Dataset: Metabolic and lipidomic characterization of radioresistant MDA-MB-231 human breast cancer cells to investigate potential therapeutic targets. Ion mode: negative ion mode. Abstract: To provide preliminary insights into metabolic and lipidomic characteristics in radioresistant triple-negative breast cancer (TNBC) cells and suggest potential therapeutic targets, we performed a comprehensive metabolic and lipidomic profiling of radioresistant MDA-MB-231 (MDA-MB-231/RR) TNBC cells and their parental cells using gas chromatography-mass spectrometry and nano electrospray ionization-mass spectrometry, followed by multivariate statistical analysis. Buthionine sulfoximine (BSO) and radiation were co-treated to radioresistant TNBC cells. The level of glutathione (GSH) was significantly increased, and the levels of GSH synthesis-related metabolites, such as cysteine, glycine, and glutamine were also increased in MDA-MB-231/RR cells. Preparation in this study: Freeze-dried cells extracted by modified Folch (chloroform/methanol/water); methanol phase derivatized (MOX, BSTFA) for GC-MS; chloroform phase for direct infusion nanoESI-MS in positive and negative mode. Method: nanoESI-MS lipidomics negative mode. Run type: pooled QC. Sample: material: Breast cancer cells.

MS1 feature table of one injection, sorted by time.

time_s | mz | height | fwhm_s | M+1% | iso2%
83 | 632.5 | 3.2e3 | 20 | - | -
83 | 764.5 | 3.1e3 | 4 | - | -
83 | 1039.4 | 2.9e3 | 4 | - | -
83 | 1066.3 | 2.7e3 | 3 | - | -
83 | 601.2 | 2.3e3 | 4 | - | -
83 | 837.5 | 2.2e3 | 6 | - | -
83 | 806.5 | 3.7e3 | 6 | - | -
83 | 888.6 | 3.1e3 | 4 | - | -
83 | 776.6 | 2.9e3 | 6 | - | -
83 | 1063.6 | 2.5e3 | 5 | - | -
83 | 812.4 | 2.2e3 | 3 | - | -
83 | 718.6 | 4.8e3 | 1 | - | -
83 | 819.4 | 4.3e3 | 6 | - | -
83 | 834.3 | 3.5e3 | 6 | - | -
83 | 861.5 | 3.1e3 | 8 | - | -
83 | 746.6 | 3.0e3 | 2 | - | -
83 | 591.5 | 2.9e3 | 1 | - | -
83 | 887.2 | 2.8e3 | 2 | - | -
83 | 1039.1 | 2.5e3 | 17 | - | -
83 | 1043.3 | 2.4e3 | 5 | - | -
83 | 599.2 | 2.2e3 | 2 | - | -
83 | 623.9 | 2.2e3 | 5 | - | -
83 | 808.4 | 5.6e3 | 21 | - | -
83 | 611.1 | 5.4e3 | 3 | - | -
83 | 722.6 | 3.1e3 | 3 | - | -
83 | 792.4 | 2.7e3 | 6 | - | -
83 | 775.8 | 2.7e3 | 1 | - | -
83 | 557.2 | 3.4e3 | 2 | - | -
83 | 551.1 | 3.2e3 | 6 | - | -
83 | 533.3 | 2.7e3 | 4 | - | -
83 | 569.1 | 2.7e3 | 9 | - | -
83 | 831.6 | 2.6e3 | 3 | - | -
83 | 766.6 | 2.5e3 | 3 | 70 | -
83 | 666.2 | 2.3e3 | 5 | - | -
84 | 587.3 | 5.4e3 | 1 | - | -
84 | 835.5 | 4.9e3 | 4 | - | -
84 | 590.1 | 4.3e3 | 5 | - | -
84 | 593.0 | 3.9e3 | 4 | - | -
84 | 615.2 | 3.5e3 | 10 | - | -
84 | 762.3 | 3.5e3 | 11 | - | -
84 | 791.5 | 3.3e3 | 8 | - | -
84 | 1040.5 | 3.2e3 | 1 | - | -
84 | 776.5 | 3.2e3 | 4 | - | -
84 | 783.1 | 2.2e3 | 2 | - | -
84 | 560.5 | 5.4e3 | 5 | - | -
84 | 595.1 | 5.3e3 | 4 | - | -
84 | 565.7 | 4.9e3 | 1 | - | -
84 | 613.2 | 4.3e3 | 10 | - | -
84 | 631.0 | 3.3e3 | 15 | - | -
84 | 818.1 | 3.2e3 | 2 | - | -
84 | 598.2 | 2.9e3 | 5 | - | -
84 | 757.3 | 2.6e3 | 5 | - | -
84 | 620.2 | 2.4e3 | 3 | - | -
84 | 748.5 | 4.6e3 | 4 | 52 | -
84 | 576.1 | 3.6e3 | 8 | - | -
84 | 883.5 | 3.3e3 | 1 | - | -
84 | 639.8 | 2.9e3 | 4 | - | -
84 | 1012.4 | 2.9e3 | 6 | 73 | -
84 | 1067.4 | 2.8e3 | 23 | 100 | -
84 | 549.1 | 2.7e3 | 11 | - | -
84 | 1064.7 | 2.6e3 | 15 | - | -
84 | 484.1 | 2.5e3 | 2 | - | -
84 | 773.7 | 2.3e3 | 3 | - | -
84 | 1042.0 | 2.2e3 | 2 | - | -
84 | 568.1 | 5.7e3 | 5 | - | -
84 | 807.8 | 5.6e3 | 3 | - | -
84 | 863.4 | 3.1e3 | 1 | - | -
84 | 1062.5 | 2.9e3 | 2 | - | -
84 | 512.1 | 2.6e3 | 5 | - | -
84 | 1058.4 | 2.3e3 | 3 | 66 | -
84 | 609.8 | 4.8e3 | 2 | - | -
84 | 789.8 | 4.2e3 | 2 | - | -
84 | 592.6 | 2.9e3 | 2 | - | -
84 | 578.2 | 5.4e3 | 7 | - | -
84 | 750.5 | 3.9e3 | 3 | - | -
84 | 593.4 | 3.4e3 | 5 | - | -
84 | 539.6 | 3.4e3 | 2 | - | -
84 | 1066.5 | 3.3e3 | 14 | - | -
84 | 556.1 | 2.9e3 | 2 | - | -
84 | 632.3 | 2.8e3 | 6 | - | -
84 | 626.2 | 2.8e3 | 10 | - | -
84 | 844.4 | 2.7e3 | 6 | 77 | -
84 | 1037.5 | 2.5e3 | 16 | - | -
84 | 1064.1 | 2.3e3 | 6 | 106 | -
84 | 820.4 | 2.2e3 | 4 | - | -
84 | 889.6 | 2.2e3 | 8 | - | -
84 | 818.4 | 5.6e3 | 5 | - | -
84 | 617.1 | 3.2e3 | 8 | - | -
84 | 607.0 | 5.0e3 | 6 | - | -
84 | 759.5 | 4.5e3 | 1 | - | -
84 | 607.5 | 3.4e3 | 6 | - | -
84 | 835.2 | 3.2e3 | 2 | - | -
84 | 599.9 | 2.9e3 | 8 | - | -
84 | 834.6 | 2.6e3 | 2 | - | -
84 | 832.6 | 2.5e3 | 10 | - | -
85 | 511.2 | 4.5e3 | 4 | - | -
85 | 833.9 | 2.3e3 | 1 | - | -
85 | 618.1 | 3.2e3 | 11 | - | -
85 | 644.2 | 2.3e3 | 3 | 57 | -
85 | 808.6 | 4.8e3 | 15 | - | -
85 | 618.3 | 2.9e3 | 1 | - | -
85 | 580.3 | 3.5e3 | 4 | - | -
85 | 648.3 | 2.6e3 | 2 | - | -
85 | 616.1 | 5.7e3 | 10 | - | -
85 | 863.6 | 4.9e3 | 6 | - | -
85 | 552.1 | 3.8e3 | 10 | - | -
85 | 550.6 | 3.3e3 | 3 | - | -
85 | 590.6 | 3.0e3 | 4 | - | -
85 | 569.4 | 2.9e3 | 4 | - | -
85 | 805.2 | 2.6e3 | 5 | - | -
85 | 1068.3 | 2.6e3 | 4 | - | -
85 | 617.5 | 2.4e3 | 4 | - | -
85 | 844.4 | 2.4e3 | 8 | - | -
85 | 1042.8 | 2.4e3 | 2 | 71 | -
85 | 509.0 | 5.4e3 | 9 | 52 | -
85 | 612.4 | 4.7e3 | 10 | - | -
85 | 551.2 | 3.9e3 | 6 | - | -
85 | 640.0 | 3.1e3 | 10 | - | -
85 | 510.4 | 2.2e3 | 2 | - | -
85 | 583.1 | 5.9e3 | 6 | - | -
85 | 567.2 | 4.8e3 | 12 | - | -
85 | 639.8 | 2.8e3 | 6 | - | -
85 | 816.4 | 2.3e3 | 6 | - | -
86 | 587.8 | 5.1e3 | 8 | - | -
86 | 612.0 | 4.8e3 | 6 | - | -
86 | 607.0 | 4.7e3 | 5 | - | -
86 | 567.1 | 4.4e3 | 9 | - | -
86 | 790.6 | 3.8e3 | 1 | - | -
86 | 551.7 | 2.6e3 | 8 | - | -
86 | 777.4 | 2.4e3 | 4 | 57 | -
86 | 624.0 | 2.2e3 | 12 | - | -
86 | 556.9 | 4.6e3 | 8 | - | -
86 | 580.1 | 3.9e3 | 6 | - | -
86 | 1064.2 | 2.4e3 | 9 | - | -
86 | 722.6 | 2.8e3 | 1 | - | -
86 | 614.4 | 2.5e3 | 1 | - | -
86 | 748.6 | 5.9e3 | 7 | - | -
86 | 887.6 | 5.6e3 | 11 | 58 | -
86 | 612.7 | 4.5e3 | 7 | - | -
86 | 510.1 | 3.6e3 | 8 | - | -
86 | 775.6 | 3.4e3 | 5 | - | -
86 | 634.0 | 2.6e3 | 9 | - | -
86 | 641.9 | 2.5e3 | 5 | - | -
86 | 637.0 | 2.3e3 | 7 | - | -
86 | 1013.2 | 2.2e3 | 11 | - | -
86 | 758.2 | 4.3e3 | 9 | - | -
86 | 805.4 | 3.3e3 | 5 | - | -
86 | 1040.8 | 3.0e3 | 7 | - | -
86 | 861.7 | 3.0e3 | 4 | - | -
86 | 591.6 | 2.9e3 | 1 | - | -
86 | 623.1 | 2.3e3 | 2 | - | -
86 | 1037.0 | 2.3e3 | 3 | 87 | -
86 | 622.3 | 2.2e3 | 5 | - | -
86 | 818.4 | 5.1e3 | 9 | 82 | -
86 | 550.1 | 4.3e3 | 7 | - | -
86 | 762.4 | 3.1e3 | 9 | - | -
86 | 589.5 | 2.5e3 | 2 | - | -
86 | 816.4 | 2.3e3 | 6 | - | -
86 | 883.5 | 2.3e3 | 11 | - | -
86 | 831.0 | 2.3e3 | 2 | - | -
86 | 591.1 | 3.3e3 | 7 | - | -
86 | 641.0 | 2.8e3 | 12 | - | -
86 | 833.3 | 2.7e3 | 3 | - | -
86 | 773.6 | 2.4e3 | 2 | - | -
86 | 1042.5 | 2.4e3 | 6 | - | -
86 | 610.3 | 5.8e3 | 2 | - | -
86 | 578.1 | 5.3e3 | 4 | - | -
86 | 618.0 | 3.1e3 | 8 | - | -
86 | 764.6 | 2.2e3 | 2 | - | -
86 | 618.9 | 2.2e3 | 10 | - | -
87 | 887.7 | 5.0e3 | 1 | - | -
87 | 807.1 | 4.8e3 | 11 | - | -
87 | 589.3 | 3.0e3 | 3 | - | -
87 | 1088.4 | 2.4e3 | 5 | 72 | -
87 | 834.5 | 3.5e3 | 3 | - | -
87 | 607.6 | 2.9e3 | 1 | - | -
87 | 832.5 | 2.5e3 | 6 | - | -
87 | 775.5 | 2.4e3 | 4 | - | -
87 | 538.1 | 5.0e3 | 11 | - | -
87 | 759.4 | 4.0e3 | 1 | - | -
87 | 540.1 | 3.7e3 | 9 | - | -
87 | 613.9 | 3.5e3 | 12 | - | -
87 | 617.0 | 3.2e3 | 3 | - | -
87 | 1067.4 | 3.1e3 | 22 | - | -
87 | 1085.8 | 2.2e3 | 8 | - | -
87 | 609.9 | 5.3e3 | 4 | - | -
87 | 560.5 | 4.4e3 | 1 | - | -
87 | 580.5 | 3.7e3 | 20 | - | -
87 | 863.2 | 3.3e3 | 2 | - | -
87 | 590.3 | 3.1e3 | 1 | - | -
87 | 569.1 | 2.7e3 | 6 | - | -
87 | 630.4 | 2.7e3 | 6 | - | -
87 | 539.0 | 5.9e3 | 6 | - | -
87 | 511.0 | 5.6e3 | 8 | 45 | -
87 | 608.6 | 5.4e3 | 2 | - | -
87 | 718.8 | 3.7e3 | 1 | - | -
87 | 579.1 | 2.8e3 | 10 | - | -
87 | 776.6 | 2.7e3 | 4 | - | -
87 | 642.3 | 2.5e3 | 4 | - | -
87 | 812.4 | 2.3e3 | 4 | - | -
87 | 632.7 | 3.2e3 | 18 | - | -
87 | 1090.2 | 2.2e3 | 3 | - | -
87 | 509.7 | 2.2e3 | 4 | - | -
87 | 792.5 | 2.9e3 | 5 | 57 | -
87 | 1060.6 | 2.6e3 | 6 | - | -
87 | 744.6 | 2.5e3 | 7 | - | -
87 | 634.1 | 2.4e3 | 4 | - | -
87 | 1067.7 | 2.4e3 | 3 | - | -
87 | 556.2 | 2.3e3 | 5 | - | -
87 | 622.0 | 2.2e3 | 5 | - | -
88 | 835.5 | 4.0e3 | 4 | - | -
88 | 588.3 | 3.8e3 | 3 | - | -
88 | 632.1 | 3.0e3 | 3 | - | -
88 | 582.7 | 5.6e3 | 4 | - | -
88 | 592.1 | 4.1e3 | 2 | - | -
88 | 589.9 | 3.6e3 | 2 | - | -
88 | 600.2 | 3.1e3 | 4 | - | -
88 | 1067.7 | 2.9e3 | 13 | - | -
88 | 624.2 | 2.2e3 | 10 | - | -
88 | 608.3 | 6.0e3 | 14 | - | -
88 | 761.5 | 4.2e3 | 5 | - | -
88 | 721.6 | 2.8e3 | 12 | - | -
88 | 510.2 | 2.6e3 | 1 | - | -
88 | 558.7 | 5.6e3 | 1 | - | -
88 | 1065.7 | 3.7e3 | 8 | 87 | -
88 | 593.2 | 3.3e3 | 7 | - | -
88 | 750.5 | 2.9e3 | 8 | - | -
88 | 552.4 | 2.4e3 | 2 | - | -
88 | 1012.5 | 2.2e3 | 4 | - | -
88 | 614.1 | 3.9e3 | 9 | - | -
88 | 594.9 | 3.9e3 | 2 | - | -
88 | 836.6 | 3.1e3 | 5 | - | -
88 | 568.1 | 5.7e3 | 5 | - | -
88 | 718.6 | 4.4e3 | 5 | - | -
88 | 597.1 | 3.9e3 | 10 | - | -
88 | 1038.9 | 3.2e3 | 1 | - | -
88 | 580.8 | 3.0e3 | 8 | - | -
88 | 557.9 | 2.9e3 | 1 | - | -
88 | 813.6 | 2.4e3 | 4 | - | -
88 | 820.4 | 2.2e3 | 3 | - | -
88 | 511.1 | 5.3e3 | 16 | - | -
88 | 808.3 | 5.0e3 | 2 | - | -
88 | 617.1 | 3.7e3 | 2 | - | -
88 | 1040.4 | 3.0e3 | 5 | - | -
88 | 757.4 | 2.7e3 | 3 | - | -
89 | 776.5 | 3.3e3 | 2 | - | -
89 | 615.1 | 2.9e3 | 12 | - | -
89 | 548.1 | 2.4e3 | 9 | - | -
89 | 610.1 | 6.0e3 | 5 | - | -
89 | 886.6 | 4.8e3 | 2 | - | -
89 | 567.7 | 4.1e3 | 2 | - | -
89 | 551.1 | 3.0e3 | 6 | - | -
89 | 775.5 | 2.9e3 | 5 | - | -
89 | 834.6 | 2.7e3 | 5 | - | -
89 | 820.5 | 2.3e3 | 3 | - | -
89 | 887.7 | 5.0e3 | 1 | - | -
89 | 533.0 | 2.8e3 | 8 | - | -
89 | 863.7 | 4.8e3 | 9 | 63 | -
89 | 832.1 | 3.6e3 | 16 | - | -
89 | 774.5 | 2.8e3 | 11 | - | -
89 | 792.6 | 2.3e3 | 1 | - | -
89 | 837.5 | 2.3e3 | 11 | - | -
89 | 810.9 | 2.2e3 | 3 | - | -
89 | 807.6 | 5.9e3 | 11 | - | -
89 | 807.5 | 5.8e3 | 10 | - | -
89 | 630.6 | 3.1e3 | 12 | - | -
89 | 861.5 | 3.1e3 | 2 | - | -
89 | 749.6 | 2.7e3 | 5 | 76 | -
89 | 1014.5 | 2.5e3 | 6 | - | -
89 | 1065.3 | 2.5e3 | 5 | - | -
89 | 1087.1 | 2.3e3 | 4 | - | -
89 | 619.0 | 2.3e3 | 7 | - | -
89 | 819.6 | 3.4e3 | 1 | - | -
89 | 569.1 | 2.6e3 | 14 | - | -
89 | 587.4 | 5.5e3 | 2 | - | -
89 | 567.1 | 5.2e3 | 11 | - | -
89 | 593.6 | 4.5e3 | 2 | - | -
89 | 783.8 | 3.8e3 | 7 | - | -
89 | 607.5 | 3.4e3 | 3 | - | -
89 | 1067.4 | 3.2e3 | 4 | - | -
89 | 626.2 | 2.7e3 | 7 | - | -
89 | 749.6 | 2.4e3 | 3 | - | -
89 | 721.6 | 2.4e3 | 7 | - | -
89 | 606.7 | 4.8e3 | 7 | - | -
89 | 534.3 | 4.3e3 | 5 | - | -
89 | 790.3 | 3.7e3 | 9 | - | -
89 | 533.1 | 2.7e3 | 5 | - | -
89 | 834.3 | 2.6e3 | 4 | - | -
90 | 611.6 | 4.5e3 | 10 | - | -
90 | 642.1 | 2.7e3 | 9 | - | -
90 | 605.0 | 2.2e3 | 6 | - | -
90 | 886.5 | 4.0e3 | 5 | - | -
90 | 1040.9 | 2.5e3 | 3 | - | -
90 | 718.5 | 4.4e3 | 7 | - | -
90 | 784.9 | 4.0e3 | 4 | - | -
90 | 809.8 | 3.6e3 | 16 | - | -
90 | 719.5 | 3.4e3 | 3 | - | -
90 | 507.2 | 2.4e3 | 7 | - | -
90 | 539.3 | 5.0e3 | 5 | - | -
90 | 861.7 | 3.4e3 | 2 | - | -
90 | 589.8 | 3.1e3 | 6 | - | -
90 | 864.0 | 2.8e3 | 1 | - | -
90 | 595.8 | 5.1e3 | 4 | - | -
90 | 588.3 | 3.8e3 | 1 | - | -
90 | 538.6 | 3.6e3 | 1 | - | -
90 | 836.5 | 2.9e3 | 6 | - | -
90 | 832.5 | 2.5e3 | 21 | - | -
90 | 508.1 | 2.4e3 | 10 | - | -
90 | 1042.6 | 2.2e3 | 5 | - | -
90 | 549.7 | 2.2e3 | 1 | - | -
90 | 539.0 | 5.8e3 | 3 | - | -
90 | 557.0 | 4.9e3 | 8 | - | -
90 | 577.8 | 4.1e3 | 1 | - | -
90 | 887.8 | 3.8e3 | 1 | - | -
90 | 579.9 | 3.1e3 | 2 | - | -
90 | 1062.7 | 3.1e3 | 9 | - | -
90 | 1066.0 | 3.0e3 | 7 | - | -
90 | 759.5 | 4.9e3 | 3 | - | -
90 | 630.6 | 3.0e3 | 16 | - | -
90 | 589.4 | 2.7e3 | 6 | - | -
90 | 883.7 | 2.4e3 | 3 | - | -
90 | 889.7 | 2.3e3 | 4 | 57 | -
90 | 1038.1 | 2.2e3 | 4 | - | -
90 | 1065.7 | 2.2e3 | 1 | - | -
91 | 633.1 | 3.4e3 | 8 | - | -
91 | 819.4 | 3.3e3 | 6 | - | -
91 | 1039.6 | 3.1e3 | 5 | - | -
91 | 722.6 | 2.6e3 | 1 | - | -
91 | 762.1 | 2.5e3 | 2 | - | -
91 | 568.2 | 5.7e3 | 8 | - | -
91 | 592.1 | 5.1e3 | 5 | - | -
91 | 558.2 | 4.3e3 | 9 | - | -
91 | 757.8 | 3.9e3 | 1 | - | -
91 | 510.6 | 3.7e3 | 3 | - | -
91 | 888.6 | 2.9e3 | 7 | - | -
91 | 1062.9 | 2.7e3 | 15 | - | -
91 | 832.8 | 2.5e3 | 13 | - | -
91 | 622.0 | 2.3e3 | 6 | - | -
91 | 758.9 | 3.9e3 | 6 | - | -
91 | 567.7 | 3.3e3 | 2 | - | -
91 | 640.0 | 2.9e3 | 6 | - | -
91 | 634.6 | 2.5e3 | 17 | - | -
91 | 764.4 | 2.2e3 | 5 | - | -
91 | 509.2 | 5.3e3 | 8 | - | -
91 | 758.1 | 4.8e3 | 8 | - | -
91 | 556.9 | 4.2e3 | 6 | - | -
91 | 833.1 | 3.0e3 | 5 | - | -
91 | 559.1 | 5.8e3 | 2 | - | -
91 | 615.6 | 3.6e3 | 2 | - | -
91 | 552.2 | 3.5e3 | 8 | - | -
91 | 1066.9 | 3.4e3 | 8 | - | -
91 | 577.6 | 3.8e3 | 1 | - | -
91 | 538.6 | 3.7e3 | 1 | - | -
91 | 806.9 | 3.3e3 | 2 | - | -
91 | 578.5 | 3.0e3 | 1 | - | -
91 | 1065.0 | 2.7e3 | 6 | - | -
92 | 608.2 | 5.8e3 | 11 | - | -
92 | 835.5 | 4.4e3 | 6 | - | -
92 | 606.0 | 3.7e3 | 3 | - | -
92 | 551.0 | 3.3e3 | 9 | - | -
92 | 791.4 | 2.8e3 | 5 | - | -
92 | 614.5 | 2.7e3 | 2 | - | -
92 | 1040.3 | 2.7e3 | 13 | - | -
92 | 745.7 | 2.5e3 | 5 | - | -
92 | 834.3 | 2.4e3 | 3 | - | -
92 | 618.1 | 3.2e3 | 5 | - | -
92 | 810.3 | 2.7e3 | 5 | - | -
92 | 1040.7 | 2.2e3 | 3 | - | -
92 | 761.3 | 4.9e3 | 3 | - | -
92 | 591.2 | 3.7e3 | 20 | - | -
92 | 805.4 | 3.3e3 | 2 | - | -
92 | 776.6 | 3.3e3 | 3 | - | -
92 | 718.7 | 3.2e3 | 2 | - | -
92 | 757.6 | 3.0e3 | 2 | - | -
92 | 719.6 | 2.9e3 | 2 | - | -
92 | 732.1 | 2.2e3 | 9 | - | -
92 | 558.3 | 5.2e3 | 10 | - | -
92 | 789.4 | 4.8e3 | 3 | - | -
92 | 576.0 | 4.2e3 | 8 | - | -
92 | 581.0 | 3.5e3 | 13 | - | -
92 | 577.2 | 3.3e3 | 7 | - | -
92 | 600.3 | 3.0e3 | 5 | - | -
92 | 626.2 | 2.6e3 | 5 | - | -
92 | 722.5 | 2.6e3 | 2 | - | -
92 | 834.8 | 2.3e3 | 3 | - | -
92 | 595.2 | 5.0e3 | 1 | - | -
92 | 632.1 | 4.0e3 | 14 | - | -
92 | 773.5 | 2.2e3 | 2 | - | -
92 | 591.6 | 2.5e3 | 4 | - | -
92 | 612.1 | 4.9e3 | 7 | - | -
92 | 551.3 | 3.0e3 | 1 | - | -
92 | 862.6 | 2.2e3 | 11 | - | -
93 | 579.1 | 3.2e3 | 9 | - | -
93 | 844.5 | 2.8e3 | 6 | 46 | -
93 | 750.6 | 2.7e3 | 5 | - | -
93 | 887.2 | 2.7e3 | 3 | - | -
93 | 833.8 | 2.4e3 | 2 | - | -
93 | 617.5 | 2.2e3 | 2 | - | -
93 | 759.4 | 5.2e3 | 1 | - | -
93 | 577.7 | 3.1e3 | 1 | - | -
